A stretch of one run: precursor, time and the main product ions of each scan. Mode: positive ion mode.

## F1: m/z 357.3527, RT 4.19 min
192.1045=0.22 221.9383=0.23 224.1463=0.22 268.1070=0.21 275.0886=0.22 289.1686=0.35 293.1616=0.22 328.3011=0.23 336.1825=0.27 355.1863=1.00

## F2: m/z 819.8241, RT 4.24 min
267.1345=0.07 353.9381=0.05 399.1764=0.05 421.2348=1.00 422.2355=0.22 423.2415=0.14 674.6721=0.05 689.0388=0.04 701.3840=0.04 817.4378=0.05

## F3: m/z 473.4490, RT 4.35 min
243.1014=0.11 247.1349=0.07 293.1148=0.07 307.1513=0.07 371.1827=1.00 371.2964=0.07 372.1841=0.26 373.1929=0.10 409.6901=0.08 427.2907=0.07

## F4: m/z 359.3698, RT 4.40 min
111.0451=0.71 155.0823=0.83 189.1021=0.54 257.2141=0.57 265.1224=0.66 283.1337=0.65 292.8793=0.57 315.1689=0.71 341.2073=0.77 357.2048=1.00

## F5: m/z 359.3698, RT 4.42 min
95.0462=0.68 107.0826=0.66 167.0904=0.66 201.1334=0.66 215.1408=1.00 221.0503=0.77 221.1361=0.67 301.2130=0.82 357.1791=0.74 357.2046=0.72

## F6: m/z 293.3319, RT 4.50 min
139.1123=0.45 160.1297=0.84 167.0873=0.39 196.1716=0.38 197.0829=0.40 210.0702=0.38 241.1952=0.53 242.1976=0.39 273.2161=1.00 277.2165=0.71

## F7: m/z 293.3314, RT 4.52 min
139.0745=0.55 152.1013=1.00 158.9600=0.79 170.1221=0.71 170.1463=0.60 189.0630=0.56 246.1179=0.56 270.3329=0.58 277.2113=0.61 291.1895=0.92

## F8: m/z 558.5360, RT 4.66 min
179.0571=0.96 187.0933=0.67 277.0651=0.68 282.1068=1.00 299.1500=0.73 313.1559=0.89 371.2209=0.76 427.9005=0.80 459.1451=0.71 482.5674=0.66

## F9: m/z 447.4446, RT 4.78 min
109.1009=0.14 119.0808=0.13 171.0778=0.13 275.1347=0.15 295.0861=0.13 317.1092=0.13 355.1904=0.16 385.2370=0.18 428.3501=0.14 445.2570=1.00

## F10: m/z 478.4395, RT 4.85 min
149.1039=0.66 150.0286=0.62 275.1273=0.68 276.1098=1.00 377.1191=0.68 380.9039=0.63 401.2384=0.81 409.1169=0.78 425.6659=0.65 426.2162=0.65

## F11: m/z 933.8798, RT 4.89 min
478.2334=1.00 479.2365=0.27 480.2320=0.36 481.2337=0.10 482.2355=0.02

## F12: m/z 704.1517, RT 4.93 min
424.2252=0.32 426.2279=0.14 432.1995=0.25 438.1699=0.24 475.2254=1.00 475.7248=0.42 476.2239=0.53 476.7229=0.22 477.2226=0.26 494.2009=0.20

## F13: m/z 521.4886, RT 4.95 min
131.0247=0.38 156.0944=0.35 159.0842=0.35 204.1003=0.74 204.1333=0.37 258.1129=0.93 264.1566=1.00 280.0952=0.35 298.1153=0.34 408.1996=0.40

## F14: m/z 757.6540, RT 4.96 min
215.1439=0.63 281.1013=1.00 300.1292=0.60 367.1395=0.94 385.1446=0.70 395.1664=0.76 396.1724=0.71 451.2037=0.62 471.1914=0.97 478.2253=0.80

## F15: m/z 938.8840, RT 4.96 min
442.2476=0.01 478.2339=0.83 479.2363=0.47 480.2318=1.00 481.2340=0.27 482.2379=0.07

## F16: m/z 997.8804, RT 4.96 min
432.1981=0.47 438.1701=0.28 440.1653=0.30 478.2333=1.00 479.2346=0.33 494.1959=0.41 540.2044=0.82 541.2061=0.24 542.2053=0.43 546.2139=0.16

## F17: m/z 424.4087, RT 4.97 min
136.0750=0.20 164.0712=0.36 182.0337=0.18 184.0264=0.18 185.0158=0.28 200.0470=0.57 218.0571=1.00 370.2400=0.35 371.2439=0.19 378.2186=0.21

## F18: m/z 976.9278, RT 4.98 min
258.1114=0.01 264.1562=0.12 280.0927=0.02 478.2322=0.03 521.2625=1.00 522.2670=0.27 523.2709=0.05 524.2698=0.02

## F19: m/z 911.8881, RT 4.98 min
200.0458=0.07 207.1727=0.09 218.0552=0.15 424.2245=0.54 425.2289=0.15 426.2234=0.17 456.2521=1.00 457.2540=0.25 458.2510=0.37 459.2524=0.09

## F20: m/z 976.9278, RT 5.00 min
258.1110=0.02 264.1563=0.12 265.1578=0.02 280.0939=0.01 298.1036=0.01 478.2332=0.02 479.2337=0.01 521.2621=1.00 522.2659=0.30 523.2657=0.05

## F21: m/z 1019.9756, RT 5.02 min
264.1570=0.12 265.1581=0.02 521.2628=1.00 522.2656=0.32 523.2678=0.06

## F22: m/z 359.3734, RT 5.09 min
159.0779=0.57 186.0340=0.62 187.0259=0.77 219.0079=0.58 230.0632=0.59 230.1266=0.57 321.2033=0.75 328.2795=0.59 357.1567=0.66 357.2522=1.00

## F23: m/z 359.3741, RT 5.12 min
95.0866=0.52 109.0981=0.55 117.0702=0.56 145.0618=0.53 245.9226=0.49 303.2019=0.52 317.1914=0.67 321.2066=0.64 357.2070=0.60 357.2391=1.00

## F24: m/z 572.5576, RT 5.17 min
115.0744=0.77 119.0834=0.70 233.0523=0.81 261.1036=0.83 262.1496=0.86 282.1407=0.73 313.1525=1.00 366.2100=0.81 374.1694=0.86 454.2065=0.80

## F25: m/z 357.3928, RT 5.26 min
151.0033=0.73 155.0847=0.89 204.9425=1.00 223.1320=0.73 224.0585=0.82 303.1337=0.87 321.2383=0.76 325.2165=0.73 339.2704=0.73 355.1885=0.74

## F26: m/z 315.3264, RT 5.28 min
106.0831=0.23 180.1091=0.27 194.0803=0.30 228.0976=0.26 235.1546=0.24 270.1147=0.25 272.9228=0.25 294.7921=0.39 295.1410=0.97 304.1440=1.00

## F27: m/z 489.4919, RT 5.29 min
152.1059=0.27 226.9573=0.29 253.1248=0.31 267.0901=0.29 289.1469=0.29 297.1496=0.39 313.1490=0.37 361.2362=0.32 442.1855=0.28 487.2751=1.00

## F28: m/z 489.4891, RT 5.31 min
142.0588=0.43 149.0175=0.44 209.0600=0.37 224.1248=0.51 285.1132=0.48 297.1435=0.54 327.1515=0.64 392.1656=0.33 442.1937=0.41 487.2767=1.00

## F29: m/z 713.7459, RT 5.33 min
125.0551=0.54 192.1044=0.64 215.1082=0.57 464.2050=0.66 489.2807=0.60 498.1855=0.60 519.2832=0.62 526.2669=0.60 634.2805=0.66 711.3925=1.00

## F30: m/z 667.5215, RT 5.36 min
200.0818=0.57 509.2433=0.73 519.2003=0.61 535.2278=0.55 561.1661=0.96 576.2039=1.00 594.2816=0.55 652.2188=0.53 664.4614=0.91 665.4585=0.99

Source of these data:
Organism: Cyanobacteria
MS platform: maXis
Preparation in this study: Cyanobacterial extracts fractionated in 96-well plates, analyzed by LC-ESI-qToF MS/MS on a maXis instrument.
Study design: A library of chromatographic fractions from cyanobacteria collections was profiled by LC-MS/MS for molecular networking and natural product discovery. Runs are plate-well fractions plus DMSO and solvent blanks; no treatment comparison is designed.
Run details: method: LC-ESI-qToF MS/MS, maXis
Project: Cyanobacteria
